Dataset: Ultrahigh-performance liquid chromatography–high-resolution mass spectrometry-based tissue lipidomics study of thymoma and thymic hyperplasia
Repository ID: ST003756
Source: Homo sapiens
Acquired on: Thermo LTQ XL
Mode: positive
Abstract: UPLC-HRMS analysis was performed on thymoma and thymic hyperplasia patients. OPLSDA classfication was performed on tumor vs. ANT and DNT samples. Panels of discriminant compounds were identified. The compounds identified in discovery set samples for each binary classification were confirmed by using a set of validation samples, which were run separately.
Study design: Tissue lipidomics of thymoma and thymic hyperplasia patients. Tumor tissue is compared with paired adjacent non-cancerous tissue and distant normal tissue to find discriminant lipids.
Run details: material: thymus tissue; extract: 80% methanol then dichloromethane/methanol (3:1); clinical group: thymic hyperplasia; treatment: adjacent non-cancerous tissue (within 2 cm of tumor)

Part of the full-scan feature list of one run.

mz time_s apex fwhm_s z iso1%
111.091 14 6.5e4 10 - -
117.138 19 3.1e4 12 - -
145.169 20 5.1e4 12 - -
134.986 20 7.9e3 17 - -
111.091 23 6.4e4 10 - -
116.143 25 3.6e4 9 - -
430.406 26 1.9e4 14 - -
150.112 29 3.8e4 3 - -
104.110 30 1.9e4 6 - -
120.101 31 8.3e3 5 - -
527.207 31 8.0e3 5 2 54
436.166 31 7.0e3 10 - -
481.685 31 5.6e3 10 2 70
652.408 31 3.4e3 6 - -
132.076 32 5.3e4 5 - -
148.096 32 4.1e4 4 - -
141.113 32 3.7e4 5 - -
520.330 32 3.6e4 6 - -
126.021 32 3.4e4 5 - -
433.281 32 2.2e4 6 - -
358.200 32 1.8e4 6 - -
564.355 32 1.4e4 7 - -
127.072 32 1.4e4 4 - -
350.288 32 1.1e4 6 - -
194.138 32 9.0e3 4 - -
608.381 32 8.6e3 4 - -
192.123 32 8.6e3 4 - -
216.062 32 5.4e3 8 - -
120.065 32 4.5e3 8 - -
327.200 32 4.0e3 6 - -
321.130 33 6.9e4 5 - -
217.105 33 6.3e4 4 - -
139.050 33 5.0e4 5 - -
268.180 33 3.8e4 5 - -
302.280 33 3.7e4 5 - -
212.149 33 3.6e4 6 - -
235.180 33 3.6e4 6 - -
175.001 33 3.3e4 4 - -
127.122 33 3.2e4 6 - -
340.156 33 3.0e4 5 - -
